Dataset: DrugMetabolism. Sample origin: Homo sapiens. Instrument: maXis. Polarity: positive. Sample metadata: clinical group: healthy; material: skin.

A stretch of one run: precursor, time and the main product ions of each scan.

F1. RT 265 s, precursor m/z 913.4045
Peak m/z = 415.2181, 581.3265, 597.1137, 601.3015, 670.2725, 909.4990, 909.5766, 909.9982, 910.0456, 910.5110, 910.5740, 911.4401, 911.5122, 913.4012
Height = 12, 5, 6, 6, 5, 14, 9, 5, 5, 5, 7, 5, 7, 100

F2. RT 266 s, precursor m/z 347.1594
Peak m/z = 106.0341, 117.0658, 189.1181, 208.1852, 235.0404, 258.1602, 267.0648, 274.9354, 291.0962, 314.0964, 317.6808, 331.1682, 345.1949, 347.1631
Height = 10, 10, 9, 14, 27, 9, 9, 8, 59, 12, 11, 8, 8, 100

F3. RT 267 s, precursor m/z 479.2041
Peak m/z = 111.0789, 135.1123, 201.1935, 209.0651, 225.1084, 287.2169, 303.1812, 315.1367, 345.1974, 463.9201, 476.3098, 477.2855, 477.3474, 479.2029
Height = 4, 5, 4, 4, 4, 4, 4, 4, 4, 4, 6, 9, 6, 100

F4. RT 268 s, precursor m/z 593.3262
Peak m/z = 337.1086, 338.1104, 365.1342, 366.3022, 405.2264, 407.2072, 421.2118, 425.2221, 531.2856, 573.3806, 590.3965, 591.0212, 591.3461, 593.3284
Height = 13, 25, 10, 9, 9, 17, 11, 8, 8, 9, 11, 39, 25, 100

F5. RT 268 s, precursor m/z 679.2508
Peak m/z = 337.1048, 338.1068, 365.1367, 366.1380, 676.4033
Height = 100, 24, 56, 16, 4

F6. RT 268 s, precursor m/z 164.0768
Peak m/z = 105.0298, 106.0319, 164.0760
Height = 100, 14, 25

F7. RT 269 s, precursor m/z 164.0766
Peak m/z = 105.0298, 106.0332, 164.0772
Height = 100, 8, 29

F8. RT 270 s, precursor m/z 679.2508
Peak m/z = 337.1047, 338.1072, 365.1358, 366.1405, 367.1446, 676.4053
Height = 100, 22, 74, 16, 4, 5

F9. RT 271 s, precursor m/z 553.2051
Peak m/z = 102.0631, 133.0822, 149.0583, 333.0931, 493.2336, 550.0651, 550.3136, 550.3380, 550.5688, 550.8189, 551.3188, 551.5692, 551.6530, 553.2048
Height = 3, 2, 4, 7, 3, 2, 2, 2, 2, 3, 22, 11, 8, 100

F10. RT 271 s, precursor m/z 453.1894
Peak m/z = 143.0685, 159.9878, 207.0215, 226.0132, 317.1930, 331.1418, 335.1288, 337.2014, 347.1882, 397.2772, 437.3335, 451.2692, 451.3014, 453.1893
Height = 2, 2, 2, 2, 3, 2, 2, 2, 3, 2, 3, 5, 5, 100

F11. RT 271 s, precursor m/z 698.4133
Peak m/z = 85.0945, 89.0555, 133.0830, 166.0884, 232.1273, 289.6952, 291.2345, 399.1794, 451.2339, 495.2621, 696.0618, 696.4268, 696.7505, 698.4099
Height = 5, 3, 7, 4, 5, 3, 4, 7, 3, 3, 6, 16, 18, 100

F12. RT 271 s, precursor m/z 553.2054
Peak m/z = 89.0541, 133.0831, 177.1126, 193.0855, 245.1394, 333.0969, 334.0992, 388.3104, 431.1730, 550.6528, 551.3212, 551.5689, 551.6544, 553.2041
Height = 2, 3, 3, 2, 2, 4, 2, 3, 2, 1, 23, 5, 10, 100

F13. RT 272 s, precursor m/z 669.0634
Peak m/z = 89.0544, 133.0833, 144.0759, 155.0956, 177.1084, 188.1041, 247.2002, 254.1423, 365.1369, 451.2341, 666.7194, 667.0624, 667.4069, 669.0599
Height = 4, 5, 3, 2, 5, 3, 2, 3, 2, 4, 8, 16, 12, 100

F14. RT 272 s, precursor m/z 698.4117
Peak m/z = 133.0835, 163.0730, 166.0891, 177.1098, 311.2017, 335.1659, 353.1799, 451.2351, 678.3124, 695.3289, 696.3276, 696.4203, 696.7465, 698.4088
Height = 9, 18, 10, 10, 10, 10, 11, 11, 11, 19, 10, 32, 12, 100

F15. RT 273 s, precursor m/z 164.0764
Peak m/z = 105.0291, 106.0335, 164.0766
Height = 100, 11, 30

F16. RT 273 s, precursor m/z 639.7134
Peak m/z = 89.0540, 133.0825, 163.0739, 166.0888, 177.1103, 210.1135, 221.1371, 232.1297, 291.2325, 636.4315, 637.3680, 637.7120, 638.0478, 639.7094
Height = 7, 11, 6, 7, 10, 5, 8, 6, 5, 5, 22, 22, 8, 100

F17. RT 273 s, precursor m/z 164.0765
Peak m/z = 105.0294, 106.0326, 164.0766
Height = 100, 10, 32

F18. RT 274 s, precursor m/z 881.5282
Peak m/z = 89.0546, 133.0840, 166.0891, 177.1110, 221.1381, 247.2046, 291.2302, 848.5156, 849.0276, 871.0446, 878.5129, 879.0405, 879.5469, 881.5256
Height = 2, 2, 1, 2, 1, 1, 1, 1, 1, 1, 4, 7, 9, 100

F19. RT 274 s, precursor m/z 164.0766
Peak m/z = 105.0293, 106.0327, 164.0770
Height = 100, 11, 32

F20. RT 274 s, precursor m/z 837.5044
Peak m/z = 89.0549, 133.0831, 177.1105, 221.1368, 243.1555, 247.2051, 265.1624, 291.2314, 335.2597, 804.9952, 834.4951, 835.0176, 835.5205, 837.5003
Height = 3, 5, 3, 2, 1, 1, 1, 2, 1, 1, 4, 12, 11, 100

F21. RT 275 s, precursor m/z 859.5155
Peak m/z = 89.0544, 133.0831, 177.1112, 199.1248, 221.1371, 247.2071, 291.2325, 335.2601, 826.5089, 827.0117, 856.5042, 857.0316, 857.5316, 859.5135
Height = 2, 4, 3, 1, 3, 2, 2, 1, 2, 2, 4, 11, 11, 100

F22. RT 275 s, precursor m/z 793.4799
Peak m/z = 87.0392, 89.0550, 133.0824, 175.0926, 177.1103, 199.1239, 221.1382, 243.1515, 247.2038, 291.2300, 790.4640, 790.9872, 791.4954, 793.4733
Height = 1, 4, 7, 1, 4, 2, 4, 3, 3, 3, 7, 12, 10, 100

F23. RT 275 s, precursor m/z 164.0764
Peak m/z = 105.0292, 106.0327, 164.0766
Height = 100, 13, 29

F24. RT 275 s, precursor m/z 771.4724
Peak m/z = 89.0549, 133.0830, 155.0962, 177.1107, 199.1244, 221.1380, 243.1518, 247.2060, 265.1624, 291.2306, 768.4494, 768.9729, 769.4806, 771.4611
Height = 4, 8, 2, 7, 2, 4, 3, 2, 2, 5, 6, 9, 10, 100

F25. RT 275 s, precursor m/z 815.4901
Peak m/z = 89.0543, 133.0822, 166.0873, 175.0932, 177.1107, 210.1151, 221.1373, 247.2043, 291.2317, 783.0032, 812.4728, 813.0092, 813.5064, 815.4877
Height = 4, 5, 1, 1, 7, 2, 2, 3, 3, 1, 6, 11, 11, 100

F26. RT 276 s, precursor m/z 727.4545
Peak m/z = 89.0550, 133.0829, 155.0966, 175.0947, 177.1101, 199.1245, 221.1364, 243.1513, 247.2041, 265.1652, 291.2327, 724.4261, 724.9501, 725.4542
Height = 58, 100, 26, 26, 89, 42, 67, 38, 21, 35, 47, 51, 80, 69

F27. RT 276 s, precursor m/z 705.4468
Peak m/z = 365.1363, 366.1400
Height = 100, 19

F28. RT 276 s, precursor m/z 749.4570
Peak m/z = 89.0546, 124.0769, 133.0823, 177.1101, 199.1239, 221.1367, 243.1507, 247.2062, 265.1621, 291.2311, 746.4402, 746.9606, 747.4680, 749.4473
Height = 5, 2, 8, 8, 3, 3, 3, 3, 2, 5, 5, 10, 10, 100

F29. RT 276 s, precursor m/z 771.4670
Peak m/z = 87.0402, 89.0554, 133.0831, 155.0956, 177.1098, 199.1239, 221.1368, 247.2057, 265.1623, 291.2307, 768.4513, 768.9752, 769.4847, 771.4615
Height = 2, 4, 9, 2, 6, 2, 4, 3, 3, 4, 5, 12, 12, 100

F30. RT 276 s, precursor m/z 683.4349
Peak m/z = 87.0391, 89.0551, 133.0826, 165.0888, 177.1101, 199.1232, 221.1376, 243.1501, 247.2046, 265.1617, 291.2325, 680.3978, 680.9210, 681.4289
Height = 20, 60, 100, 25, 66, 42, 56, 34, 31, 26, 44, 38, 39, 37
